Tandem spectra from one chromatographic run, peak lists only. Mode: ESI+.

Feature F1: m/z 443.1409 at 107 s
56.9970=0.074,70.9970=0.114,121.0920=0.046,139.0990=0.144,185.0571=0.312,203.0970=1.000,239.0630=0.040

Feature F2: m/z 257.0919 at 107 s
55.0480=0.260,56.8971=0.650,69.0010=0.238,71.0410=0.227,85.0380=0.205,97.0200=0.253,108.0400=1.000,121.1350=0.218,122.0830=0.469,135.9801=0.774,142.0720=0.396,183.0580=0.508,199.1290=0.209,239.1380=0.225

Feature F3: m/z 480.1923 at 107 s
150.8191=0.447,167.0160=0.422,225.1350=0.601,227.0720=0.459,229.0980=0.300,238.8480=0.459,241.0351=1.000,297.1440=0.978,300.8970=0.360,301.2800=0.318,301.8990=0.343,357.0140=0.604,373.0850=0.407,408.9890=0.385

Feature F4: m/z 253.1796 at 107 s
56.9520=0.651,80.9880=0.412,83.1061=0.377,95.1110=1.000,99.0121=0.426,109.0120=0.369,131.0670=0.372,134.1291=0.429,141.0061=0.392,145.0971=0.361,161.0130=0.614,178.1451=0.380,180.2040=0.433,219.1060=0.376

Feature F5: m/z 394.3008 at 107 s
70.9870=0.358,84.8871=0.827,133.1571=0.678,151.0271=1.000,155.9970=0.393,171.1280=0.374,176.8460=0.432,181.0571=0.521,231.1270=0.500,240.2050=0.359,252.9730=0.812,303.1470=0.396,313.9680=0.406,376.0230=0.400

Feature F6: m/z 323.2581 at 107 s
58.9570=0.657,99.0860=1.000,100.9661=0.329,121.1261=0.585,122.9790=0.481,130.1160=0.380,132.0990=0.443,133.0880=0.491,148.9690=0.492,151.0630=0.353,153.0340=0.342,212.9531=0.597,295.1671=0.336,305.1841=0.558

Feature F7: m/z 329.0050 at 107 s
56.9160=0.128,64.9670=0.077,91.0730=1.000,94.9361=0.071,98.9961=0.492,109.0930=0.083,137.0741=0.059,148.9250=0.386,165.1370=0.055,222.9830=0.111,240.2971=0.058,241.0290=0.152,249.2150=0.082,295.0321=0.089

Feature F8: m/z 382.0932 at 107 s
101.0280=0.348,114.9090=0.168,164.0370=0.202,208.8910=0.196,212.9320=0.437,214.1430=0.203,230.9220=0.299,240.7630=0.609,241.0670=1.000,258.9500=0.161,293.8390=0.198,327.8870=0.161,339.9660=0.215,364.0810=0.371

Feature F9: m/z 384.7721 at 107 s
73.0260=0.206,91.0280=0.167,98.9620=0.140,102.0910=0.057,149.0401=0.250,159.9061=0.108,167.0460=0.175,221.0240=0.364,225.0381=1.000,227.0860=0.144,238.9500=0.604,243.8901=0.072,295.1480=0.163,299.0481=0.322

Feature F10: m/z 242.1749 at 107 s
56.9880=0.231,81.0301=0.181,83.1150=0.162,86.0310=0.592,109.0801=0.210,126.1290=0.487,157.8810=1.000,160.0180=0.288,176.0071=0.379,198.0211=0.175,200.2091=0.166,215.9780=0.737,223.8840=0.202,224.2190=0.206

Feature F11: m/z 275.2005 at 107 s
56.9830=0.617,71.1011=0.732,89.0220=0.424,104.8951=0.295,107.1050=0.361,119.0250=0.352,123.0620=0.470,135.1060=0.456,149.1531=0.418,160.9281=0.355,187.1500=0.316,201.1050=0.371,217.0211=0.440,257.1360=1.000

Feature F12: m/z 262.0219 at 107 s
56.9810=0.481,95.0610=0.643,109.1110=0.448,121.0471=0.681,122.9330=0.433,133.0900=0.468,137.1001=0.430,148.8800=0.506,161.0771=0.567,162.9441=0.509,205.1301=0.514,217.2510=0.746,234.9660=0.418,245.0130=1.000

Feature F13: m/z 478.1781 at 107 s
149.0580=0.747,166.9290=0.555,221.0640=0.582,223.0220=0.628,225.0110=0.898,227.0610=0.583,239.0750=0.793,241.0610=0.670,295.1300=0.535,297.1200=0.786,299.0850=0.511,300.1810=0.344,301.0100=0.970,371.0970=1.000

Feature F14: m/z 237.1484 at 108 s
56.9870=0.576,58.9300=1.000,81.0281=0.499,95.0590=0.782,107.0350=0.495,109.0820=0.624,121.1261=0.487,137.0180=0.555,148.9901=0.535,160.9871=0.571,177.0891=0.480,179.0500=0.519,219.9500=0.835,220.2800=0.924

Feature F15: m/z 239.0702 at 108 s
56.9120=0.306,58.9790=0.172,73.0190=0.372,80.9940=0.186,89.0300=0.452,91.0350=0.644,95.0340=0.280,105.0161=0.406,107.0641=0.137,123.1410=0.307,133.0830=0.248,163.0751=0.209,165.1240=0.154,221.0760=1.000

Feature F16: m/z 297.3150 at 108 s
54.9771=0.385,56.9251=0.340,69.0620=0.179,71.0890=0.118,72.9710=0.154,81.0670=0.162,83.0570=0.155,91.1030=0.292,93.0451=0.119,225.0291=0.266,226.1470=0.114,227.0020=1.000,229.0470=0.264,282.8950=0.194

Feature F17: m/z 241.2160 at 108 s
54.9720=0.248,56.9111=0.532,68.9970=0.429,71.0350=0.242,80.9621=0.242,82.9960=0.343,85.0670=0.216,90.9281=0.248,105.0740=0.248,121.0640=0.235,140.9850=0.258,156.8200=0.235,197.0330=1.000,223.1060=0.468

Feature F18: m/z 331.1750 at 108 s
91.0141=0.082,91.9950=0.047,99.0480=1.000,101.0570=0.078,108.0081=0.340,148.9150=0.071,177.0730=0.046,228.8451=0.061,237.8690=0.066,271.1820=0.075,275.2541=0.047,313.3661=0.050

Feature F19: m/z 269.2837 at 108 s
54.9540=0.306,57.0220=0.090,99.0331=1.000

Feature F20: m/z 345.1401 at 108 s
56.9651=0.090,83.0341=0.109,98.9211=0.089,123.1310=0.164,127.1461=0.102,128.1451=0.080,135.1350=0.140,143.1030=0.084,203.9871=0.304,221.9841=1.000,263.0640=0.079,264.8980=0.106,327.3220=0.140,328.1700=0.250

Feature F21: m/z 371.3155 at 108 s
56.9980=0.232,72.9900=0.770,91.0780=1.000,111.0291=0.575,112.0220=0.275,128.9980=0.399,146.9521=0.283,148.9531=0.227,285.0080=0.596,286.0031=0.316,286.8020=0.569,287.1810=0.668,301.0110=0.199,357.0830=0.487

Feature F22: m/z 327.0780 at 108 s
56.9111=0.099,72.9490=0.057,90.9970=0.157,95.0800=0.055,98.9790=0.344,142.1110=0.056,152.9640=0.051,221.0051=0.671,225.0610=0.493,239.1420=1.000,252.1820=0.060,269.8860=0.065

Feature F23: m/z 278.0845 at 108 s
56.9190=0.153,59.9491=1.000,71.0150=0.065,83.1141=0.070,132.9500=0.091,133.9050=0.059,141.0680=0.060,157.0350=0.085,183.1061=0.062,219.1961=0.099,232.2161=0.075,235.0630=0.117,236.1060=0.271,260.2470=0.110

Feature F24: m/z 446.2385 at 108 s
56.9130=0.108,72.9090=0.078,91.0420=0.101,99.0781=0.093,148.9901=1.000,166.9220=0.161,225.0210=0.064,359.0060=0.122,359.8620=0.067,361.0031=0.368

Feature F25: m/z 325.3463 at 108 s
57.0080=1.000,58.9580=0.264,83.0170=0.314,85.0100=0.252,91.0120=0.206,95.0630=0.275,97.0051=0.290,120.9770=0.211,233.1000=0.326,243.1871=0.163,247.2440=0.157,265.2041=0.212,289.1350=0.238,307.0400=0.256

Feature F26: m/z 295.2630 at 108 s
56.9440=0.058,72.9930=0.110,91.0210=0.343,225.0280=1.000,227.0020=0.157

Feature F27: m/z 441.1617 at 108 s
59.0140=0.602,99.0450=1.000,100.0320=0.489,102.0580=0.101,116.9881=0.400,193.0390=0.096,216.1290=0.146,250.8851=0.119,352.1461=0.109,353.1700=0.500,359.8630=0.140,389.1211=0.264,395.8680=0.101,413.7131=0.129

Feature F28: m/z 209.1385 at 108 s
55.0260=0.145,57.0041=0.774,68.9861=0.204,83.0441=0.193,107.0660=0.204,111.1200=0.143,125.0790=0.236,135.0930=0.223,137.0780=0.148,149.0150=0.149,151.0150=0.318,153.0361=0.401,193.0811=1.000,194.0981=0.337

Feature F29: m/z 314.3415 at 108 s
56.9660=0.055,81.0490=0.199,91.0100=1.000,92.0080=0.571,148.9890=0.438,149.9800=0.303,225.1360=0.398

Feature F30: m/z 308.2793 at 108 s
56.9960=0.067,58.9190=1.000,117.0270=0.079,123.0441=0.107,136.9870=0.040

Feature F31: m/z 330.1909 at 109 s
57.0110=0.187,91.0680=1.000,98.9920=0.251,121.0321=0.059,148.9710=0.567,183.0610=0.059,217.1561=0.058,221.0580=0.057,222.8700=0.079,234.9731=0.079,239.0220=0.071,240.9460=0.186,249.2270=0.071,277.1360=0.067

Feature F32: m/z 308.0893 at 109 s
56.9120=0.245,58.9390=0.199,72.9881=0.242,84.9310=0.154,91.0580=0.341,101.0200=1.000,120.9651=0.199,122.0330=0.111,129.1260=0.132,159.0050=0.162,230.9180=0.188,249.1040=0.255,290.1050=0.154,291.0760=0.204

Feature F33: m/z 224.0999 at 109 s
58.9480=0.099,72.9830=0.199,91.0230=0.119,100.0540=0.098,121.9981=0.076,135.0000=0.119,142.0520=0.072,149.0190=0.453,149.9800=1.000,155.9221=0.095,156.8120=0.098,164.0840=0.089,177.9830=0.159,192.0911=0.102

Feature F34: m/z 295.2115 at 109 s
56.9600=0.277,71.0711=0.191,87.0351=0.277,101.0110=0.656,102.0781=0.340,148.8181=0.362,157.0171=0.913,161.0620=1.000,162.9021=0.179,163.9091=0.367,164.8640=0.203,171.1440=0.737,221.1580=0.194,248.9161=0.176

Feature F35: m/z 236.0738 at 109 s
56.0221=0.066,57.0041=0.347,57.9690=0.100,76.9150=0.085,95.0220=0.487,104.0660=0.049,105.1100=0.080,133.1700=0.051,135.0630=0.049,140.9491=0.476,179.0630=0.124,179.9850=0.252,219.0650=1.000

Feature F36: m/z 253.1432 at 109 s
56.9721=0.848,68.9461=0.377,85.0580=0.251,95.0430=0.282,96.9581=0.337,99.0171=1.000,109.0551=0.331,123.0171=0.408,141.0201=0.893,151.0181=0.249,179.1190=0.507,197.1870=0.760,225.1200=0.252,229.0081=0.424

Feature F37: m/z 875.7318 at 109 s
206.9640=0.049,293.8850=0.067,315.1780=0.072,372.7900=0.082,413.4740=0.093,449.3451=1.000,449.8381=0.156,589.9141=0.048,596.1420=0.048,652.3611=0.088,679.9890=0.102,729.8500=0.075,820.2991=0.066,834.2040=0.069

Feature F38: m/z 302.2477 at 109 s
54.9280=0.086,56.8960=0.046,81.0510=0.051,99.0080=1.000,102.1270=0.069,109.1151=0.054,123.1241=0.042,141.0210=0.093,163.0020=0.045,213.0820=0.119

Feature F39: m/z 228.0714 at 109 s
54.9310=1.000,55.9901=0.494,57.0150=0.138,59.9071=0.193,72.9230=0.203,74.0261=0.084,81.1000=0.093,82.9790=0.456,84.0801=0.293,88.0491=0.107,95.0670=0.258,109.0880=0.147,200.0791=0.168,210.1201=0.158

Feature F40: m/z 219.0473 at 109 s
73.0820=0.923,74.9591=0.047,77.0790=0.049,91.0181=1.000,95.0480=0.255,105.0120=0.061,137.0690=0.041,142.9400=0.096,161.0511=0.063

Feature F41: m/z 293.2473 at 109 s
56.9961=0.070,58.9050=0.125,70.8840=0.041,85.0770=0.055,95.0330=0.042,101.0470=1.000,123.1100=0.099,149.0241=0.135,275.1270=0.090

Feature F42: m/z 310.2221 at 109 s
56.9210=0.117,58.9761=0.507,59.8980=0.094,97.0860=0.057,100.9980=1.000,106.9901=0.045,149.0121=0.078,159.1870=0.080,190.1010=0.042,199.9500=0.061,237.0571=0.070,265.2090=0.124,275.2600=0.043,292.0370=0.053

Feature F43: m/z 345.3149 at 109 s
85.0890=0.047,85.9690=0.047,139.0311=0.045,148.9900=0.060,204.0411=0.256,222.0031=1.000,284.9180=0.052,327.2420=0.073

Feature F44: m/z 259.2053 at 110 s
56.9721=0.312,84.0131=0.274,85.9740=0.383,98.9590=0.611,100.9980=0.495,128.9830=0.721,147.0091=0.364,156.9240=0.287,158.8631=1.000,174.9870=0.480,212.8120=0.536,213.1791=0.394,215.0770=0.665,240.9120=0.468

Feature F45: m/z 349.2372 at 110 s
58.9100=0.171,94.9210=0.094,99.0330=0.124,100.0920=0.083,112.9991=0.164,137.0570=0.108,147.0550=1.000,148.9520=0.215,162.9051=0.085,228.8670=0.100,258.9410=0.082,265.0811=0.101,271.0961=0.082,303.1741=0.112

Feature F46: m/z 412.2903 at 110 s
56.9390=0.579,58.9821=0.340,87.0580=0.668,100.0990=1.000,124.9561=0.173,226.9140=0.151,228.9680=0.151,304.3271=0.141,309.3391=0.149,313.3121=0.136,370.0600=0.188,377.2460=0.152,394.1701=0.308,395.4521=0.159

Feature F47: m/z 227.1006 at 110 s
54.9520=1.000,56.9820=0.044,68.9730=0.043,72.9921=0.204,83.0301=0.543,121.1040=0.044,123.0770=0.052,209.0860=0.121

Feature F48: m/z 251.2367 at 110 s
56.9650=0.138,58.9751=1.000,94.9690=0.098,98.9670=0.193,119.9690=0.065,148.9901=0.237,152.9810=0.069,175.0730=0.052,233.0740=0.106

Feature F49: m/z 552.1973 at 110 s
149.0340=0.252,167.0040=0.221,221.0591=0.599,223.0030=0.477,225.0591=0.528,226.0350=0.235,226.9140=0.370,239.0520=1.000,240.1060=0.516,241.0770=0.619,297.1151=0.319,299.1610=0.243,301.0861=0.293,371.1660=0.425

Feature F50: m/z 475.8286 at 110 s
72.9931=0.130,91.0411=0.111,149.0300=0.507,166.9650=0.438,221.0161=0.667,225.0630=0.772,227.0200=0.121,239.0410=1.000,281.0891=0.130,295.0580=0.686,298.9690=0.740,312.8340=0.092,313.2620=0.109,369.0970=0.698

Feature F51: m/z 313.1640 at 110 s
54.9341=0.840,56.9910=0.047,79.0480=0.046,91.0480=0.939,92.0430=0.596,99.1270=0.113,149.0121=0.359,149.9700=0.298,153.0160=0.043,225.0600=1.000

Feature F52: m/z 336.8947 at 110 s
57.0260=0.566,81.0100=0.284,83.1091=0.394,87.0271=0.597,90.9230=0.368,111.0030=0.330,117.9371=0.289,141.9210=0.285,148.8721=0.287,174.9631=0.388,201.1130=0.497,203.0560=0.303,291.0131=0.822,319.0800=1.000

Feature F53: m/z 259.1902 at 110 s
81.0630=0.316,99.0171=0.436,111.1130=0.350,129.0291=0.604,144.9650=0.283,147.0200=0.365,156.8291=0.284,158.9420=1.000,166.9950=0.260,175.1360=0.263,185.0941=0.311,201.1130=0.250,212.9220=0.249,214.9830=0.527

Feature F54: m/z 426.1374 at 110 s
58.9691=0.167,90.9830=0.146,98.9841=0.152,210.0141=0.199,210.9760=0.161,211.9481=0.188,229.0500=0.979,268.2820=0.229,271.0450=1.000,302.8050=0.264,331.8480=0.158,335.7521=0.256,349.0821=0.250,379.9951=0.145

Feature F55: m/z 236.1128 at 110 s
55.9590=0.056,56.9580=0.199,58.0280=0.053,76.9781=0.098,95.0171=0.493,105.0230=0.068,140.9400=0.572,179.0770=0.074,180.0750=0.138,218.9980=1.000

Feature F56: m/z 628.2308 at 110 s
149.0300=0.456,221.0780=0.564,222.8380=0.381,224.2050=0.549,225.0330=0.450,226.9410=0.667,239.0931=0.759,241.1230=0.515,296.7810=0.433,297.2570=0.439,299.1991=1.000,301.0521=0.624,354.9361=0.418,370.9321=0.293

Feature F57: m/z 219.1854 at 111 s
76.9911=0.174,94.9901=1.000,105.0591=0.151,141.0011=0.332

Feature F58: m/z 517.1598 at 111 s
72.9570=0.233,90.9691=0.229,148.8741=0.168,221.0880=0.930,225.0361=1.000,238.7270=0.178,239.1131=0.852,284.8781=0.203,305.0261=0.111,312.7490=0.117,354.8540=0.103,359.0431=0.146,449.1331=0.266,499.1440=0.139

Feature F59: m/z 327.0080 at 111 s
56.8980=0.083,73.0320=0.122,91.1180=0.065,98.9351=0.284,153.9190=0.074,164.1930=0.060,174.9581=0.076,221.0540=1.000,225.0181=0.407,227.0150=0.049,233.8520=0.067,239.0080=0.999,293.1811=0.056,299.7511=0.053

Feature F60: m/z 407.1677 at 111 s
114.9560=0.386,135.1350=0.416,203.1830=0.618,209.9240=0.457,212.9990=0.393,223.1491=0.459,224.0520=0.488,228.8510=0.489,268.7021=0.410,334.8611=1.000,339.1161=0.853,345.1871=0.640,361.0041=0.601,389.1121=0.892

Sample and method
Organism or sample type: Homo sapiens
Mass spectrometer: Orbitrap Eclipse
Study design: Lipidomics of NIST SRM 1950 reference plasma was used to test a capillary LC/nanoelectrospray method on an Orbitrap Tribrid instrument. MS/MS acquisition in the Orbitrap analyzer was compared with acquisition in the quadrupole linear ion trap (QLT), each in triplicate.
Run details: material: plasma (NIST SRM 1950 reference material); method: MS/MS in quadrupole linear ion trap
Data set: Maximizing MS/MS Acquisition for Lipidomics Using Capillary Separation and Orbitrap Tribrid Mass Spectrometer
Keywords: lipidomics, nanoLC, tribrid instrument
